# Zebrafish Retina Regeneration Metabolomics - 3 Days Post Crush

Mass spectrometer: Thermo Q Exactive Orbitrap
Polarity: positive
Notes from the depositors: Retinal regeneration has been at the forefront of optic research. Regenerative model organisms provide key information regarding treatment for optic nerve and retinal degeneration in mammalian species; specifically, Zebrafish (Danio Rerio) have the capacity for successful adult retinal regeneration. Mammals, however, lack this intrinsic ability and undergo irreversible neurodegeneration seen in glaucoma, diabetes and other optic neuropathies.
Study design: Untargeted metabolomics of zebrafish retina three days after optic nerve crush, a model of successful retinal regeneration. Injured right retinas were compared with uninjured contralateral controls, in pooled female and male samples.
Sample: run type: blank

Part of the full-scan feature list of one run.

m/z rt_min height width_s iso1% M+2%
160.987 5.14 2.1e4 17 - -
208.944 5.16 5.6e4 52 - -
336.902 5.16 4.2e4 39 - -
164.008 5.16 3.0e4 36 - -
428.036 5.16 2.9e4 35 - -
89.080 5.16 2.8e4 75 - -
193.159 5.16 2.2e4 21 - -
102.055 5.16 2.0e4 9 - -
185.983 5.18 5.4e4 32 - -
200.049 5.18 4.5e4 25 - -
186.981 5.18 3.1e4 46 - -
199.988 5.18 3.0e4 9 - -
185.023 5.18 2.7e4 30 - -
214.917 5.18 2.5e4 25 - -
253.216 5.18 2.4e4 47 - -
193.930 5.18 2.2e4 14 - -
86.097 5.18 2.1e4 7 - -
252.188 5.18 2.0e4 9 - -
134.045 5.18 1.9e4 6 - -
149.953 5.18 1.8e4 6 - -
184.003 5.19 3.7e4 24 - -
188.128 5.19 3.5e4 148 - -
186.149 5.19 2.1e4 6 - -
371.315 5.19 1.9e4 9 - -
447.346 5.19 1.9e4 10 - -
70.066 5.21 5.3e4 87 - -
304.931 5.21 4.4e4 48 - -
114.094 5.21 4.3e4 34 - -
213.922 5.21 2.8e4 34 - -
151.035 5.21 2.5e4 37 - -
139.963 5.21 1.9e4 12 - -
163.096 5.21 1.8e4 10 - -
143.959 5.23 5.2e4 43 - -
217.112 5.23 2.9e4 20 - -
136.931 5.23 2.7e4 24 - -
161.969 5.23 2.1e4 36 - -
158.117 5.23 2.1e4 40 - -
232.928 5.23 2.0e4 7 - -
271.074 5.24 3.8e4 57 - -
176.103 5.24 2.9e4 39 - -
118.142 5.24 1.6e4 6 - -
254.949 5.26 3.8e4 47 - -
113.964 5.26 3.7e4 55 - -
166.144 5.26 2.1e4 16 - -
226.954 5.28 3.9e4 25 - -
156.063 5.28 2.3e4 23 - -
280.931 5.28 2.1e4 9 - -
421.822 5.30 3.1e4 53 - -
170.092 5.30 2.5e4 23 - -
174.112 5.30 2.3e4 18 - -
204.918 5.31 3.5e4 50 - -
445.119 5.31 1.9e4 21 - -
120.048 5.33 4.4e4 34 - -
323.225 5.33 4.1e4 5 - -
130.966 5.33 2.5e4 20 - -
113.071 5.33 2.1e4 25 - -
231.084 5.35 3.4e4 5 - -
418.850 5.35 2.3e4 25 - -
145.954 5.37 2.2e4 31 - -
180.159 5.37 1.9e4 9 - -
371.840 5.38 2.6e4 25 - -
102.055 5.38 2.1e4 19 - -
161.128 5.38 2.0e4 12 - -
128.143 5.40 3.0e4 77 - -
124.039 5.40 2.4e4 64 - -
110.060 5.40 2.2e4 5 - -
252.188 5.40 2.1e4 5 - -
108.045 5.40 2.1e4 17 - -
248.230 5.40 1.9e4 9 - -
354.908 5.44 2.1e4 23 - -
294.877 5.45 4.0e4 10 - -
218.936 5.45 3.8e4 32 - -
280.906 5.45 3.0e4 50 - -
214.253 5.45 2.3e4 21 - -
136.106 5.45 2.1e4 10 - -
169.159 5.45 2.0e4 19 - -
293.195 5.45 2.0e4 6 - -
242.972 5.47 3.6e4 28 - -
217.112 5.47 2.3e4 4 - -
140.996 5.47 2.1e4 16 - -
152.070 5.47 1.9e4 7 - -
128.045 5.49 2.0e4 20 - -
228.196 5.49 1.8e4 7 - -
250.201 5.51 5.7e4 87 - -
340.873 5.51 4.5e4 45 - -
279.902 5.51 4.2e4 25 - -
187.096 5.51 3.3e4 76 - -
336.861 5.52 3.6e4 27 - -
108.074 5.52 2.4e4 17 - -
251.200 5.52 2.0e4 10 - -
302.939 5.54 5.1e4 27 - -
278.893 5.54 4.5e4 27 - -
140.126 5.54 2.5e4 49 - -
110.060 5.54 2.0e4 14 - -
121.029 5.54 1.8e4 18 - -
440.832 5.56 2.6e4 16 - -
191.128 5.56 2.3e4 16 - -
103.039 5.56 2.2e4 18 - -
371.315 5.56 2.1e4 12 - -
158.117 5.56 2.0e4 18 - -
210.133 5.56 1.9e4 10 - -
85.065 5.56 1.9e4 20 - -
537.164 5.58 1.8e4 7 - -
281.910 5.59 4.4e4 16 - -
362.855 5.59 3.5e4 25 - -
148.097 5.59 2.6e4 40 - -
408.860 5.59 2.5e4 15 - -
235.904 5.59 2.1e4 16 - -
230.949 5.59 2.0e4 7 - -
356.880 5.61 6.0e4 25 - -
331.892 5.61 4.7e4 31 - -
217.112 5.61 3.4e4 68 - -
201.008 5.61 2.9e4 36 - -
280.900 5.61 2.7e4 23 - -
193.107 5.61 2.6e4 77 - -
399.250 5.61 2.0e4 20 - -
170.958 5.63 5.8e4 35 - -
302.888 5.63 2.8e4 22 - -
435.823 5.63 2.1e4 8 - -
335.863 5.63 2.0e4 8 - -
304.894 5.65 4.4e4 30 - -
212.938 5.65 3.5e4 31 - -
88.040 5.65 2.4e4 37 - -
166.144 5.65 2.1e4 12 - -
201.112 5.65 1.9e4 17 - -
271.226 5.66 3.2e4 133 - -
200.040 5.66 2.9e4 31 - -
159.101 5.66 2.4e4 60 - -
360.851 5.66 2.2e4 10 - -
484.834 5.68 5.4e4 18 - -
378.862 5.68 5.1e4 17 - -
144.102 5.68 3.1e4 87 - -
417.812 5.68 2.6e4 12 - -
438.829 5.68 2.4e4 9 - -
238.907 5.68 2.1e4 16 - -
293.195 5.68 2.1e4 9 - -
506.816 5.70 4.8e4 15 - -
115.131 5.70 4.0e4 75 - -
414.877 5.70 3.5e4 6 - -
438.863 5.70 3.1e4 9 - -
129.988 5.70 2.9e4 29 - -
301.884 5.70 2.8e4 10 - -
90.064 5.70 1.8e4 7 - -
306.894 5.72 4.4e4 28 - -
446.849 5.72 3.9e4 12 - -
198.956 5.72 3.4e4 21 - -
368.872 5.72 2.7e4 5 - -
172.133 5.72 2.2e4 47 - -
128.954 5.73 5.4e4 23 - -
385.840 5.73 4.1e4 13 - -
97.040 5.73 3.0e4 67 - -
169.170 5.73 2.8e4 45 - -
224.149 5.73 1.8e4 8 - -
582.824 5.75 3.3e4 4 - -
143.070 5.75 2.6e4 82 - -
234.178 5.75 2.0e4 6 - -
254.899 5.77 4.5e4 10 - -
264.928 5.77 4.0e4 6 - -
106.951 5.77 3.5e4 8 - -
252.876 5.77 3.2e4 12 - -
115.070 5.79 5.9e4 486 - -
492.884 5.79 5.0e4 9 - -
136.073 5.79 4.8e4 85 - -
185.117 5.79 4.2e4 5 - -
146.092 5.79 3.7e4 9 - -
378.900 5.79 3.3e4 9 - -
126.101 5.79 3.2e4 60 - -
560.871 5.79 2.9e4 6 - -
297.239 5.80 5.0e4 17 - -
307.892 5.80 3.3e4 13 - -
906.825 5.80 3.3e4 6 - -
264.253 5.80 3.3e4 173 - -
140.068 5.80 3.2e4 5 - -
446.887 5.80 3.1e4 6 - -
141.066 5.80 3.0e4 10 - -
556.859 5.80 2.6e4 6 - -
798.778 5.80 2.6e4 4 - -
447.346 5.80 2.2e4 13 - -
136.106 5.80 2.1e4 9 - -
217.068 5.82 5.3e4 5 - -
125.032 5.82 3.7e4 73 - -
177.112 5.82 2.7e4 80 - -
86.097 5.82 2.0e4 16 - -
335.125 5.84 6.1e4 81 - -
283.224 5.84 5.7e4 81 - -
160.133 5.84 4.4e4 5 - -
96.081 5.84 4.2e4 99 - -
139.048 5.84 4.1e4 68 - -
676.864 5.84 3.8e4 5 - -
744.851 5.84 3.8e4 6 - -
204.123 5.84 3.6e4 57 - -
209.072 5.84 3.3e4 4 - -
730.790 5.84 2.7e4 7 - -
122.060 5.84 2.0e4 10 - -
572.834 5.86 5.6e4 10 - -
580.855 5.86 5.6e4 5 - -
322.886 5.86 5.2e4 9 - -
131.082 5.86 4.5e4 6 - -
662.803 5.86 3.6e4 6 - -
413.884 5.86 3.2e4 13 - -
215.125 5.86 3.0e4 16 - -
174.112 5.86 2.3e4 23 - -
265.962 5.86 2.3e4 9 - -
301.965 5.87 5.6e4 10 - -
300.904 5.87 3.5e4 9 - -
115.088 5.87 3.1e4 10 - -
148.097 5.87 2.5e4 29 - -
514.837 5.89 4.3e4 35 - -
327.078 5.89 2.4e4 25 - -
285.298 5.89 1.9e4 7 - -
368.872 5.91 4.8e4 52 - -
445.119 5.91 2.3e4 8 - -
484.834 5.93 6.1e4 31 - -
182.962 5.93 4.0e4 83 - -
131.070 5.93 2.9e4 106 - -
360.851 5.93 2.7e4 24 - -
108.074 5.93 2.3e4 9 - -
378.862 5.94 5.7e4 32 - -
356.880 5.96 5.4e4 35 - -
318.895 5.96 3.2e4 6 - -
252.188 5.96 2.4e4 9 - -
130.050 5.96 2.2e4 10 - -
364.901 5.98 2.6e4 13 - -
205.158 5.98 2.5e4 38 - -
336.861 6.00 4.5e4 37 - -
446.849 6.00 3.7e4 35 - -
313.881 6.01 6.1e4 50 - -
506.816 6.01 5.8e4 34 - -
148.112 6.01 4.4e4 215 - -
163.123 6.01 4.2e4 138 - -
504.847 6.01 2.0e4 7 - -
373.845 6.03 2.9e4 36 - -
142.086 6.03 2.6e4 63 - -
431.851 6.05 4.5e4 38 - -
120.987 6.05 3.3e4 34 - -
118.123 6.05 2.7e4 5 - -
137.107 6.05 2.3e4 20 - -
301.884 6.06 3.5e4 30 - -
177.112 6.06 2.8e4 10 - -
172.097 6.06 2.2e4 13 - -
302.881 6.06 2.1e4 12 - -
280.900 6.08 4.7e4 35 - -
129.988 6.08 3.8e4 55 - -
248.032 6.08 2.9e4 18 - -
159.157 6.08 2.6e4 24 - -
302.939 6.08 2.4e4 19 - -
152.070 6.08 2.0e4 10 - -
82.945 6.12 5.2e4 46 - -
115.088 6.12 3.6e4 15 - -
166.086 6.12 2.4e4 49 - -
318.895 6.12 2.4e4 6 - -
235.205 6.12 2.3e4 21 - -
175.954 6.13 3.4e4 36 - -
445.119 6.13 2.6e4 27 - -
200.972 6.15 5.1e4 97 - -
134.019 6.15 4.8e4 13 - -
146.117 6.15 3.6e4 7 - -
226.900 6.17 2.3e4 10 - -
109.065 6.19 3.1e4 41 - -
158.117 6.19 2.5e4 17 - -
134.081 6.20 3.7e4 16 - -
362.855 6.20 3.1e4 30 - -
413.266 6.22 4.6e4 81 - -
302.888 6.22 3.4e4 54 - -
334.303 6.22 2.5e4 42 - -
90.055 6.24 4.6e4 40 - -
269.174 6.24 3.0e4 30 - -
141.127 6.27 3.2e4 80 - -
165.127 6.27 2.5e4 27 - -
203.114 6.29 5.6e4 5 - -
193.974 6.29 5.1e4 62 - -
340.873 6.29 3.5e4 43 - -
220.069 6.31 5.3e4 10 - -
133.982 6.31 3.7e4 30 - -
242.051 6.31 3.4e4 5 - -
115.089 6.31 3.2e4 44 - -
179.064 6.33 2.6e4 27 - -
177.127 6.33 2.4e4 12 - -
200.974 6.34 4.4e4 61 - -
370.876 6.34 2.6e4 31 - -
137.060 6.34 2.2e4 7 - -
327.078 6.34 2.2e4 6 - -
122.060 6.34 2.1e4 6 - -
228.037 6.36 3.9e4 55 - -
360.362 6.36 3.8e4 108 - -
177.112 6.36 2.5e4 34 - -
280.906 6.38 4.3e4 53 - -
141.164 6.38 2.7e4 35 - -
187.096 6.38 2.5e4 28 - -
278.893 6.40 3.2e4 52 - -
610.183 6.40 2.0e4 6 - -
309.203 6.41 5.4e4 72 - -
354.077 6.41 4.0e4 63 - -
240.131 6.41 2.9e4 159 - -
114.093 6.43 5.2e4 13 - -
172.133 6.43 2.6e4 45 - -
81.045 6.45 2.6e4 47 - -
172.097 6.45 2.5e4 6 - -
399.250 6.47 2.5e4 38 - -
137.107 6.47 2.4e4 7 - -
224.885 6.48 4.0e4 48 - -
255.978 6.48 2.9e4 5 - -
276.922 6.48 2.8e4 28 - -
143.070 6.48 2.5e4 12 - -
208.039 6.48 2.4e4 15 - -
200.040 6.50 3.3e4 46 - -
236.172 6.50 2.8e4 61 - -
256.263 6.50 2.4e4 10 - -
406.329 6.52 3.1e4 61 - -
134.081 6.52 2.3e4 6 - -
227.925 6.54 3.7e4 34 - -
236.998 6.54 2.6e4 28 - -
297.239 6.54 2.2e4 24 - -
151.123 6.55 3.8e4 147 - -
269.174 6.55 2.7e4 22 - -
151.131 6.57 4.5e4 226 - -
448.838 6.57 2.8e4 36 - -
131.070 6.57 2.3e4 16 - -
193.107 6.59 2.9e4 53 - -
118.123 6.59 2.9e4 38 - -
253.216 6.59 2.8e4 16 - -
388.022 6.61 4.0e4 41 - -
245.945 6.62 2.7e4 5 - -
370.876 6.62 2.4e4 9 - -
101.079 6.64 3.0e4 45 - -
109.060 6.66 5.2e4 8 - -
150.014 6.66 4.6e4 6 - -
320.884 6.66 4.6e4 48 - -
380.851 6.66 3.5e4 50 - -
165.127 6.66 2.5e4 6 - -
293.195 6.66 2.4e4 22 - -
122.099 6.68 2.3e4 9 - -
142.086 6.68 2.2e4 16 - -
370.052 6.69 5.7e4 30 - -
203.052 6.69 4.4e4 4 - -
170.958 6.69 3.9e4 61 - -
332.331 6.69 3.8e4 153 - -
306.894 6.69 2.9e4 14 - -
192.138 6.69 2.6e4 35 - -
159.157 6.69 2.4e4 13 - -
144.102 6.69 2.3e4 13 - -
371.315 6.69 2.1e4 19 - -
156.063 6.71 4.3e4 67 - -
162.128 6.71 3.5e4 115 - -
238.907 6.71 2.8e4 15 - -
206.152 6.71 2.6e4 17 - -
110.060 6.71 2.6e4 36 - -
445.119 6.71 2.4e4 20 - -
347.996 6.71 2.2e4 13 - -
399.250 6.73 2.6e4 16 - -
392.034 6.73 2.6e4 8 - -
108.045 6.75 2.5e4 39 - -
235.205 6.76 2.6e4 7 - -
320.933 6.76 2.4e4 12 - -
242.907 6.80 4.2e4 57 - -
238.967 6.80 4.1e4 14 - -
137.107 6.80 2.7e4 6 - -
152.016 6.80 2.2e4 7 - -
333.965 6.82 5.9e4 9 - -
297.967 6.82 3.2e4 10 - -
99.044 6.82 2.6e4 7 - -
137.096 6.83 2.7e4 4 - -
97.040 6.83 2.3e4 7 - -
327.078 6.85 2.3e4 6 - -
294.888 6.87 5.9e4 35 - -
178.009 6.87 5.7e4 30 - -
180.904 6.87 5.1e4 43 - -
186.074 6.87 3.8e4 12 - -
254.899 6.87 3.4e4 29 - -
357.829 6.87 3.1e4 24 - -
271.226 6.87 2.5e4 12 - -
242.873 6.89 3.9e4 24 - -
300.905 6.89 3.6e4 32 - -
244.911 6.89 3.3e4 16 - -
320.865 6.89 3.3e4 13 - -
143.070 6.89 2.8e4 26 - -
426.830 6.89 2.7e4 6 - -
272.906 6.89 2.4e4 5 - -
162.058 6.89 2.4e4 15 - -
306.870 6.90 4.0e4 21 - -
369.866 6.90 3.3e4 20 - -
347.884 6.90 3.3e4 7 - -
456.902 6.90 3.0e4 8 - -
346.859 6.92 5.0e4 20 - -
524.806 6.92 4.3e4 8 - -
278.872 6.92 4.3e4 7 - -
296.882 6.92 3.8e4 9 - -
245.945 6.92 3.4e4 12 - -
137.046 6.92 3.4e4 13 - -
217.112 6.92 3.3e4 21 - -
324.877 6.92 3.3e4 5 - -
244.873 6.92 3.3e4 6 - -
222.891 6.92 2.8e4 4 - -
297.916 6.94 3.6e4 7 - -
173.117 6.94 3.4e4 138 - -
205.158 6.94 3.0e4 18 - -
201.123 6.94 2.5e4 12 - -
398.830 6.95 6.1e4 10 - -
274.990 6.95 5.2e4 29 - -
322.873 6.95 4.5e4 9 - -
